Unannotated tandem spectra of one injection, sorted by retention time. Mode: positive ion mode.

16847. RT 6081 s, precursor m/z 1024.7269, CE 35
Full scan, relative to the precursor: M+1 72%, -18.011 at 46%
strong (>30%): 617.182 698.633 699.642 731.466 867.747 868.920 895.904 896.785 932.397 1006.344
medium (5-30%): 680.480 814.229 889.114 968.126

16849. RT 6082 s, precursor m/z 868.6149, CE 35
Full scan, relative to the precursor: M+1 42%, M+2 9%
strong (>30%): 521.386 555.355 559.782 561.580 685.827 697.615 715.587 783.504 797.445 809.523 815.588 850.023 850.918
medium (5-30%): 821.989

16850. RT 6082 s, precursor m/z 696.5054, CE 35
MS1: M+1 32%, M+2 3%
strong (>30%): 385.363 441.432 442.435 531.663 563.319 612.554 613.672 630.607 631.668 645.507 663.039 679.349 680.524 681.468

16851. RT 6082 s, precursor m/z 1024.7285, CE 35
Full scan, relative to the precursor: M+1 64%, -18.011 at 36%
strong (>30%): 341.338 363.071 676.610 695.375 697.355 710.438 712.356 713.116 716.604 730.048 731.686 962.657 1006.382 1007.651

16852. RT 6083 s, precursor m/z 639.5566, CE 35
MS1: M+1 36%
strong (>30%): 389.362 621.469
medium (5-30%): 371.313 406.832 430.102 449.521 527.078 611.806
weak (<5%): 245.279 291.351 341.328 369.301 569.579 593.724

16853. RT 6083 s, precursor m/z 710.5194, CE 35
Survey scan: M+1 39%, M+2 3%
strong (>30%): 545.547 562.504 563.489 627.427 644.576 645.614
medium (5-30%): 294.268 491.441 531.443 543.428 544.452 561.627 663.411 694.612

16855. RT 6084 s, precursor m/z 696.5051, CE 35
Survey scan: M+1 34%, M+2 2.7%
strong (>30%): 385.421 441.437 563.421 630.522 631.421 645.534 680.695 681.755
medium (5-30%): 442.337 523.446 531.500 562.311 612.514 644.315

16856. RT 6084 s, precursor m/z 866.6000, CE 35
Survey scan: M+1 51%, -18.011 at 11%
strong (>30%): 535.408 543.355 557.389 559.396 571.223 691.477 695.696 770.726 777.373 795.441 813.561 831.216 833.906 848.472

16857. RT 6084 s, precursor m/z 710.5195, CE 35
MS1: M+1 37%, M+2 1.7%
strong (>30%): 544.469 545.377 561.363 562.464 563.527 627.149 644.587 645.414 662.840 663.535 694.584
medium (5-30%): 351.176 631.516 681.318

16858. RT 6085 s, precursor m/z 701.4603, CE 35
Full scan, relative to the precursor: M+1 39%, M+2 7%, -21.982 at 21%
strong (>30%): 333.263 335.318 389.250 391.391 575.484 587.396 601.463 602.568 683.592
medium (5-30%): 390.190 407.387 576.471 588.538 684.531

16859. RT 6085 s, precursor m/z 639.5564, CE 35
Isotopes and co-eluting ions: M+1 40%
strong (>30%): 389.132 611.633 621.460
medium (5-30%): 369.352 371.323 373.336 387.337 406.897 583.217 603.658
weak (<5%): 341.197 366.415 543.650 590.227

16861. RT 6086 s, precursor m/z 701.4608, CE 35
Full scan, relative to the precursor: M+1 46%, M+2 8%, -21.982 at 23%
strong (>30%): 333.225 335.280 389.278 391.307 575.474 587.523 601.500 602.533
medium (5-30%): 351.292 407.457 576.391 588.577 683.494 684.448

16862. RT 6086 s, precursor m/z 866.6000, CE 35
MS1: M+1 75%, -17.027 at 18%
strong (>30%): 505.499 545.656 602.056 635.724 691.294 691.990 724.134 812.554 813.555 817.319 831.370 849.545
medium (5-30%): 540.793 848.816

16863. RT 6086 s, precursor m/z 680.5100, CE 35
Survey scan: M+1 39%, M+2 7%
strong (>30%): 644.502 645.439 662.361 663.089
medium (5-30%): 385.401 469.374 506.396 524.580 539.533 626.866 627.575 631.694 661.581 663.815

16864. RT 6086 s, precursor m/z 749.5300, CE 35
strong (>30%): 352.759 367.337 435.396 479.420 505.949 545.510 552.053 689.324 731.733
medium (5-30%): 409.007 507.098 661.897 674.632 703.524

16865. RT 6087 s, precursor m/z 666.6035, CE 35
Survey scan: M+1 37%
strong (>30%): 599.296 617.320 648.186 648.812 649.505
medium (5-30%): 417.378 440.501 472.851 479.229 498.675 517.395 571.535 603.023 618.372

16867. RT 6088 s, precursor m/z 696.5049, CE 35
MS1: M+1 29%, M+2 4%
strong (>30%): 385.408 561.467 562.604 611.509 612.596 629.447 630.509
medium (5-30%): 545.181 546.477 644.608 661.528 662.410 679.139 679.903

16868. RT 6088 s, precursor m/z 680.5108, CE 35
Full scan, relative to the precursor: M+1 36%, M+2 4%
strong (>30%): 314.308 469.418 539.280 609.467 627.270 631.434 644.031 644.779 645.450 661.752 662.452
medium (5-30%): 581.307 649.307 663.609

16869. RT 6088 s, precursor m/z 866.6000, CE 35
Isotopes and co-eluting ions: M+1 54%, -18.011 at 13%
strong (>30%): 495.411 567.376 637.285 639.096 659.552 715.309 717.296 744.506 813.748
medium (5-30%): 490.351 849.145

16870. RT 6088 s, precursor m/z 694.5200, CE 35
strong (>30%): 527.419 529.535 609.614 627.614 659.463 663.458 676.466
medium (5-30%): 506.378 515.310 608.690 626.641 644.477 645.500 675.324

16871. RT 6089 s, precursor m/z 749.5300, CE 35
strong (>30%): 215.260 379.276 419.033 480.473 500.751 536.124 577.338 703.707 731.007 732.266
medium (5-30%): 322.175 557.536 654.129 705.290

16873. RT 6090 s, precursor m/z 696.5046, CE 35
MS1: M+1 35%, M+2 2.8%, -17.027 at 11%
strong (>30%): 385.363 441.284 562.511 597.432 612.464 626.704 629.446 630.477 644.400 679.493
medium (5-30%): 387.327 403.271 637.305 662.356

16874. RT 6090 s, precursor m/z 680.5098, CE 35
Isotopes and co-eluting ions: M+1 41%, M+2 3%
strong (>30%): 644.894 662.498
medium (5-30%): 469.555 518.543 520.536 546.491 553.417 579.679 627.538 631.428 643.883 645.570 649.418 663.295

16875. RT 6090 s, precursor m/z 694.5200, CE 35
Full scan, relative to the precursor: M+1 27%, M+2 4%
strong (>30%): 609.508 627.449 663.411
medium (5-30%): 506.682 515.456 527.403 529.276 535.537 545.863 641.622 645.466 659.813 676.149 677.603

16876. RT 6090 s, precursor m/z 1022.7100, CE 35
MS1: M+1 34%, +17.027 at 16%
strong (>30%): 533.696 571.595 589.058 679.789 698.353 699.312 711.774 841.167 890.296 902.233 904.482 920.580 986.458 1005.874

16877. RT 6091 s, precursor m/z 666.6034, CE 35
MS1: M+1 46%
strong (>30%): 407.481 452.183 464.528 557.493 571.652 585.537 609.337 610.434 617.950 631.115 635.213 639.455 648.468 649.541

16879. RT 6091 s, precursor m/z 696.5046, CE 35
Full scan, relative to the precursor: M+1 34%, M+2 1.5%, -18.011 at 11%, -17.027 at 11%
strong (>30%): 385.284 441.347 561.359 562.413 611.553 629.548 630.546 643.682 669.622 679.327 680.304
medium (5-30%): 515.426 612.696 647.566

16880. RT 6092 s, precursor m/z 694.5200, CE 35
strong (>30%): 527.451 529.391 609.442 627.437 663.294
medium (5-30%): 367.231 489.487 515.462 559.264 607.251 645.446 658.946 659.690 676.488

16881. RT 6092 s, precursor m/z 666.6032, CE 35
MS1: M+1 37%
strong (>30%): 617.278 648.485
medium (5-30%): 425.264 517.424 523.257 598.419 599.608 605.733 606.748 610.281 625.917 631.662 635.161 649.606

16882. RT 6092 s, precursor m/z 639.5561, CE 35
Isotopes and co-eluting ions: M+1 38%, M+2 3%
strong (>30%): 389.369 611.545 621.435
medium (5-30%): 369.271 371.267 387.103 553.415 565.476 581.503 622.337
weak (<5%): 357.326 391.244 406.750 572.559

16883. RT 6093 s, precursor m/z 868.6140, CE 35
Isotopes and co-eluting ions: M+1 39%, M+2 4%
strong (>30%): 557.116 559.200 851.512
medium (5-30%): 521.899 543.427 560.691 681.540 697.492 741.600 769.637 798.562 825.619 833.418 850.503

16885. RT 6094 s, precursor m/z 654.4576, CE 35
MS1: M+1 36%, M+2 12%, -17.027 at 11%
strong (>30%): 389.420 407.175 425.199 619.245 635.512 636.468 637.297
medium (5-30%): 201.124 317.109 371.353 383.132 599.504 601.561 608.997

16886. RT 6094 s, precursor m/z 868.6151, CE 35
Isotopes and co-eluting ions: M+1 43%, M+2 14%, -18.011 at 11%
strong (>30%): 543.624 559.571 595.185 628.932 669.558 693.429 697.575 698.929 715.382 734.619 783.816 810.487 815.679 851.339

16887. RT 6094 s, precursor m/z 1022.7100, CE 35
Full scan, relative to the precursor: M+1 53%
strong (>30%): 642.322 660.647 669.287 682.503 687.867 696.076 698.779 713.788 717.520 749.648 764.380 889.854 891.099 1005.078

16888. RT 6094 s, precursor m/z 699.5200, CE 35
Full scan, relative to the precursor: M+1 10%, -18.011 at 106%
strong (>30%): 441.465 442.475 563.244 587.556 631.690 632.408 646.179 663.323 680.645 681.553
medium (5-30%): 334.370 443.466 625.571 682.596

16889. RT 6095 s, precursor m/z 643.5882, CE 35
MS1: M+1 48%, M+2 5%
strong (>30%): 625.529
medium (5-30%): 275.293 433.400 471.409 473.470 576.528 594.277 607.520 626.400
weak (<5%): 434.049 507.327 599.472 612.257 615.650

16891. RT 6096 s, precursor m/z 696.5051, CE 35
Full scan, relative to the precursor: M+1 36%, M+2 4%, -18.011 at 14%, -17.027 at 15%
strong (>30%): 530.616 561.375 610.664 611.520 629.530 643.340 664.480
medium (5-30%): 543.404 628.439 646.500 647.453 661.455 665.377 677.420

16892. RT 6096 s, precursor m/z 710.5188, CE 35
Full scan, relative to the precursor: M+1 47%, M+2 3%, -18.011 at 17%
strong (>30%): 521.398 543.235 561.464 643.593 661.490 675.464 693.155
medium (5-30%): 293.315 367.262 531.160 625.432 642.847 657.602 679.346

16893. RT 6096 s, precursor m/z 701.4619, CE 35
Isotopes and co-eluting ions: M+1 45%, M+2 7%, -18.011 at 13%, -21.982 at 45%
strong (>30%): 571.479 575.545 601.580 673.503
medium (5-30%): 335.181 391.389 407.476 472.271 559.601 587.371 633.700 652.607 683.196 684.320

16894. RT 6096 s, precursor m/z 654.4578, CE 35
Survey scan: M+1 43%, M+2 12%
strong (>30%): 383.291 389.369 407.271 425.253 443.346 619.222 635.759 636.631 637.437
medium (5-30%): 371.324 401.303 601.503 605.613 623.410

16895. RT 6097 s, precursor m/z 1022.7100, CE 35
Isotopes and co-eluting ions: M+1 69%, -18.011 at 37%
strong (>30%): 524.120 585.953 600.457 607.132 635.284 715.589 726.549 825.659 936.625
medium (5-30%): 409.338 616.168 697.528 802.107 836.039

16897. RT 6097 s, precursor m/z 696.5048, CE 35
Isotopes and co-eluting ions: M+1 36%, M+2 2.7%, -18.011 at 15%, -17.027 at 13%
strong (>30%): 561.396 629.577 643.563 679.216
medium (5-30%): 445.369 521.373 529.244 531.599 543.359 610.604 627.726 628.809 661.455 677.788

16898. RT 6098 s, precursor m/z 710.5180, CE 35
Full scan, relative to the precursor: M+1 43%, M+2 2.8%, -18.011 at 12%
strong (>30%): 521.346 543.450 561.411 625.508 643.529 661.402 675.610 693.292
medium (5-30%): 293.316 367.331 383.300 505.387 531.369 679.064

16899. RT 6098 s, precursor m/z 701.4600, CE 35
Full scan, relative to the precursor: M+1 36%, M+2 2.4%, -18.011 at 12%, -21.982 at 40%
strong (>30%): 407.445 571.476 575.461 601.448 673.658 683.509
medium (5-30%): 351.312 373.348 389.423 391.220 545.436 559.510 587.550 682.614

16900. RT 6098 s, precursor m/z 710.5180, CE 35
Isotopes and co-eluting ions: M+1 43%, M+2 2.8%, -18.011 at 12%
strong (>30%): 521.395 543.433 561.439 562.445 643.420 644.418 661.369 662.549
medium (5-30%): 293.340 367.338 522.437 625.423 675.471 676.512

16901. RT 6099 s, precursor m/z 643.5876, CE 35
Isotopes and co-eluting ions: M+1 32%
strong (>30%): 625.511
medium (5-30%): 429.501 433.944 449.112 503.488 573.400 594.021 607.448 626.392
weak (<5%): 529.206 543.649 608.472 612.457 615.425

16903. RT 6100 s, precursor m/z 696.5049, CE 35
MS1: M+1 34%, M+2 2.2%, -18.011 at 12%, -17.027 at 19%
strong (>30%): 529.517 530.436 561.374 611.440 628.641 629.525 643.596 646.381 661.486 664.438 665.277
medium (5-30%): 543.432 610.328 660.633

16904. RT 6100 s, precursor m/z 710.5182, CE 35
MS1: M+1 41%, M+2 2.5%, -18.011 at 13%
strong (>30%): 521.429 543.557 561.513 643.559 661.462 675.499 693.404
medium (5-30%): 367.242 383.225 505.514 531.527 625.516 642.504 679.230

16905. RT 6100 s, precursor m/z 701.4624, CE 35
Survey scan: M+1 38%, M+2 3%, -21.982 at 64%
strong (>30%): 571.517 575.466 683.507
medium (5-30%): 317.268 351.289 373.329 389.325 391.307 407.348 545.480 559.531 587.509 601.477 673.607

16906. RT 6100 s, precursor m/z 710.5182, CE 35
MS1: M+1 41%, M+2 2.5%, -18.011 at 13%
strong (>30%): 521.333 522.462 543.368 561.414 562.410 625.430 643.471 644.626 661.424 662.517
medium (5-30%): 367.270 675.385 676.565 693.234

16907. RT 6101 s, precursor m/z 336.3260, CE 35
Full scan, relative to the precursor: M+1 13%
strong (>30%): 301.331 319.395
medium (5-30%): 318.734
weak (<5%): 177.135 184.106 205.260 212.149 220.942 235.280 238.283 240.194 252.227 253.964 280.269

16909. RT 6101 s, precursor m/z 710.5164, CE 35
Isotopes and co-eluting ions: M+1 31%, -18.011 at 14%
strong (>30%): 521.385 522.392 543.414 561.384 562.415 625.490 643.478 644.461 661.435 662.535 675.479 676.568
medium (5-30%): 367.298 505.279

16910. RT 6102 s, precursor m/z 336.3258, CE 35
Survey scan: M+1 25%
strong (>30%): 301.360 319.294
medium (5-30%): 177.227
weak (<5%): 125.066 149.177 161.054 184.151 189.039 211.207 225.861 235.191 240.103 254.218 280.130

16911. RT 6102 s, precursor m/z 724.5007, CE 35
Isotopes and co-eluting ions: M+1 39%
strong (>30%): 521.454 675.561 693.288
medium (5-30%): 293.263 383.281 467.386 485.201 561.549 575.312 643.665 657.515 661.429 688.146 689.427

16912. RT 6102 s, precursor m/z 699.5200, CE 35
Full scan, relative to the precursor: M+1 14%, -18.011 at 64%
strong (>30%): 333.228 389.259 646.422 681.559 682.598
medium (5-30%): 385.338 405.264 442.334 563.069 599.652 613.410 631.539 650.540 653.631

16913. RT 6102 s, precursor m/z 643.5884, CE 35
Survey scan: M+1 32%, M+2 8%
strong (>30%): 625.492
medium (5-30%): 277.144 434.143 453.465 459.254 511.287 549.817 573.097 626.357
weak (<5%): 335.310 367.316 529.762 594.428 607.567

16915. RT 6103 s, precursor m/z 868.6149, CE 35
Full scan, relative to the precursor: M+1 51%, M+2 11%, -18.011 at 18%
strong (>30%): 347.327 543.563 658.485 683.548 693.039 765.701 815.499 833.481 850.338 851.845
medium (5-30%): 523.479 697.709 783.561 819.512

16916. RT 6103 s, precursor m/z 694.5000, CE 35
strong (>30%): 529.459 627.357 659.489 663.469
medium (5-30%): 281.223 489.419 515.540 609.542 641.318 644.549 645.421 676.129 676.784 677.434

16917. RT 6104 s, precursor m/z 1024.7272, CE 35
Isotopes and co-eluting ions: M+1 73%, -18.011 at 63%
strong (>30%): 566.905 698.701 699.669 713.590 717.598 731.706 939.803 1006.683
medium (5-30%): 313.270 568.396 606.522 696.224 697.681 894.156

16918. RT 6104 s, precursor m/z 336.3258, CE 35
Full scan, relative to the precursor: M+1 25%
strong (>30%): 301.306 319.336
weak (<5%): 135.058 177.176 205.245 212.127 220.986 226.161 238.234 240.211 254.237 266.257

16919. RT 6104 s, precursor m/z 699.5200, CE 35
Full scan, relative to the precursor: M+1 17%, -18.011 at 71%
strong (>30%): 242.127 389.368 405.096 442.401 532.333 628.501 646.187 681.581
medium (5-30%): 351.362 441.369 490.505 521.128 527.194 557.386

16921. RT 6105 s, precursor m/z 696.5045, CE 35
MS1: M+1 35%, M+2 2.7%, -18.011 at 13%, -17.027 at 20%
strong (>30%): 386.408 441.301 631.484 645.472 663.513
medium (5-30%): 385.445 389.282 442.514 527.091 531.432 563.536 627.492 679.828 681.654

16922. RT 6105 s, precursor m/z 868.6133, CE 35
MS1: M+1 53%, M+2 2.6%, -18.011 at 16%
strong (>30%): 489.151 557.493 560.538 561.479 661.622 683.362 701.026 746.019 779.573 801.435 809.413 849.720 850.854 851.770

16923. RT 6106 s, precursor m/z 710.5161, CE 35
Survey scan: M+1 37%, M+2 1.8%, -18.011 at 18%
strong (>30%): 545.481 562.497 627.633 644.488 645.470 662.402 663.326 694.419
medium (5-30%): 351.204 491.416 505.454 531.425 547.291 677.598

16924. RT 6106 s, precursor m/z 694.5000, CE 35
strong (>30%): 645.288 659.590 663.346
medium (5-30%): 489.436 506.490 529.520 544.896 549.634 559.466 609.501 627.414 641.619 676.853 677.639

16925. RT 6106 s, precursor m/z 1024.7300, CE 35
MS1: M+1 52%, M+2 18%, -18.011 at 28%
strong (>30%): 419.107 585.529 681.808 684.409 697.626 698.670 713.473 714.867 715.522 731.586 979.197 981.817 1006.132 1007.305

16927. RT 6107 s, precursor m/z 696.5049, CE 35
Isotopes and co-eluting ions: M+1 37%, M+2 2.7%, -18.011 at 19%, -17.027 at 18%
strong (>30%): 385.296 441.428 491.457 562.665 627.480 645.424 662.076 663.093 663.806 679.353 681.407
medium (5-30%): 442.368 630.506 680.422

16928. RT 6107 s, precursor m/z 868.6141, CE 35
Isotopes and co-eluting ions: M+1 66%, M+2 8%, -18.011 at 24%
strong (>30%): 409.088 491.481 543.398 545.441 558.542 589.347 643.757 675.618 681.629 697.604 715.650 769.600 801.224 850.339

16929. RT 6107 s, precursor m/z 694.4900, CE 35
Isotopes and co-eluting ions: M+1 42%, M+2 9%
strong (>30%): 529.473 627.367 659.486 663.471
medium (5-30%): 455.536 515.382 521.526 547.665 559.663 609.516 641.471 644.938 662.830 676.837

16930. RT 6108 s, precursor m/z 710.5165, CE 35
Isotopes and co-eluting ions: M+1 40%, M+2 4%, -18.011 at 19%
strong (>30%): 545.475 563.472 627.458 644.416 645.595 662.679
medium (5-30%): 368.329 522.442 523.606 548.004 562.368 663.461 677.713 694.513

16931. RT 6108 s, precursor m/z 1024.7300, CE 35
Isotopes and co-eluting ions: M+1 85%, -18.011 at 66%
strong (>30%): 698.714 699.570 700.576 713.306 715.253 716.703 727.752 729.787 869.687 934.653 938.880 978.406 1006.518 1007.178

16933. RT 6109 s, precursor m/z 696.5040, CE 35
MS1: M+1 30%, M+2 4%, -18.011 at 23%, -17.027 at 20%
strong (>30%): 333.177 351.307 385.363 389.249 441.406 545.597 563.441 627.418 630.506 631.533 645.623 649.340 663.140 681.522

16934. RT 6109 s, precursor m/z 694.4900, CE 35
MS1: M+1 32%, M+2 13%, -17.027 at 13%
strong (>30%): 626.896 627.654 645.231 659.535 663.309
medium (5-30%): 489.274 515.425 522.491 529.372 539.347 609.655 644.339 676.544 677.623

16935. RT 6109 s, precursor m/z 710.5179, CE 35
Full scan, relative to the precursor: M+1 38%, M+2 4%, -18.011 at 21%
strong (>30%): 545.529 562.362 627.435 645.609 662.286 663.618 681.273 694.626
medium (5-30%): 491.474 521.217 529.450 531.516 544.452 644.641

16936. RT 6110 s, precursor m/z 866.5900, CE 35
strong (>30%): 423.487 525.507 543.497 813.616 831.066 849.057
medium (5-30%): 541.413 731.398 745.143 755.746 780.891 781.773 799.609 848.009

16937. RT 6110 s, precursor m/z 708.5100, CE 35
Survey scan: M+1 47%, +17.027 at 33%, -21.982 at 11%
strong (>30%): 659.597
medium (5-30%): 293.271 367.209 559.391 627.325 641.524 658.819 663.400 677.431
weak (<5%): 409.329 427.424 623.464 640.464 690.553

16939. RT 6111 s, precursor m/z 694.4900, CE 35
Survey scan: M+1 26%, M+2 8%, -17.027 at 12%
strong (>30%): 626.791 627.616 659.534 663.306
medium (5-30%): 367.331 489.321 529.425 609.377 641.515 644.226 645.508 658.878 675.585 676.542

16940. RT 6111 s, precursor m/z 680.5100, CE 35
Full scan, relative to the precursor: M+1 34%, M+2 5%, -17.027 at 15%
strong (>30%): 529.554 627.525 644.655 645.556 662.435
medium (5-30%): 483.349 489.296 499.312 518.538 539.388 613.503 631.394 648.430 663.380

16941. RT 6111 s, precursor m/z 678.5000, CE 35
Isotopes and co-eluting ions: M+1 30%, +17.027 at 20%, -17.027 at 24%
strong (>30%): 371.140 474.219 525.638 545.615 621.682 624.716 625.558 660.527 661.320
medium (5-30%): 347.201 397.191 463.125 615.779 643.190

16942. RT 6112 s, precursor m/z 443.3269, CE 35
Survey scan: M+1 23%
strong (>30%): 188.069 205.052 425.290
medium (5-30%): 146.022 397.471
weak (<5%): 159.075 325.910 396.767 407.257

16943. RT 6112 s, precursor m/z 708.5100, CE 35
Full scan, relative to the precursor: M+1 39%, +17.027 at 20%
strong (>30%): 659.615
medium (5-30%): 293.367 367.245 559.459 641.537 663.334 677.476
weak (<5%): 353.416 543.622 577.603 627.530 676.673 689.629 690.403

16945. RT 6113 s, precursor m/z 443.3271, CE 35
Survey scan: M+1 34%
strong (>30%): 188.023 205.015 425.323
medium (5-30%): 146.081 158.882 397.420

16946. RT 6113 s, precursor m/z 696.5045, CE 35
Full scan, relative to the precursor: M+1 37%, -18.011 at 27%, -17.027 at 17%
strong (>30%): 385.352 441.187 562.430 612.667 628.892 630.188 648.158 679.535 680.472
medium (5-30%): 492.904 546.420 561.435 662.168 662.821

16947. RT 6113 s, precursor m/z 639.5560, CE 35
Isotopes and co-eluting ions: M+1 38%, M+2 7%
strong (>30%): 371.279 389.258 621.432
medium (5-30%): 212.991 289.090 312.279 439.324 454.424 527.598 539.060 572.690 579.692 611.498 612.328

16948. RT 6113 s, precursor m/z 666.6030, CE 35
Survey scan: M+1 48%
strong (>30%): 517.486 581.554 599.463 603.249 617.409 622.408 628.447 648.788 649.587
medium (5-30%): 275.115 336.230 428.927 631.740 638.377

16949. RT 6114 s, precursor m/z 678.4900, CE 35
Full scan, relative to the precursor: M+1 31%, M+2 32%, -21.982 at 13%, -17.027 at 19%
strong (>30%): 625.716 629.399 643.297 647.411 660.470 661.356
medium (5-30%): 371.336 505.481 549.938 560.264 615.504 620.726 641.827 645.483

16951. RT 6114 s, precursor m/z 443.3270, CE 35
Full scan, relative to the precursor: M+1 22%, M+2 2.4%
strong (>30%): 188.008 205.001 425.321
medium (5-30%): 146.003 159.092 397.290

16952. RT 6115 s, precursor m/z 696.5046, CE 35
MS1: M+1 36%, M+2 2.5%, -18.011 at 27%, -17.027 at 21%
strong (>30%): 385.201 441.493 562.393 611.494 629.277 630.176 644.743 653.412 665.659
medium (5-30%): 498.699 531.823 561.472 612.474 661.690

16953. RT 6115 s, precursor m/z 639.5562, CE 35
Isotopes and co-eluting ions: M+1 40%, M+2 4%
strong (>30%): 371.306 389.231 611.565 621.529
medium (5-30%): 249.207 327.347 369.409 373.191 406.451 407.089 425.177 589.442
weak (<5%): 341.132 554.703

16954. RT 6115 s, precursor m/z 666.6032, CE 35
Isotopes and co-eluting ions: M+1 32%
strong (>30%): 617.127 648.072 649.265
medium (5-30%): 417.491 431.250 492.598 500.502 599.437 603.964 608.032 610.368 620.417 630.324 631.472

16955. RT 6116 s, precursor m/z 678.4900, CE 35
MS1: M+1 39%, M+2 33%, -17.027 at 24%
strong (>30%): 593.482 611.543 625.418 643.375 660.396 661.453
medium (5-30%): 451.680 480.138 488.462 549.393 563.119 603.404 615.549 619.482

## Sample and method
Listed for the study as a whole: food metagenome, blank sample
Instrument: LTQ-FT (Thermo Fisher Scientific)
This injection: food: Tofu; organism: food metagenome
Data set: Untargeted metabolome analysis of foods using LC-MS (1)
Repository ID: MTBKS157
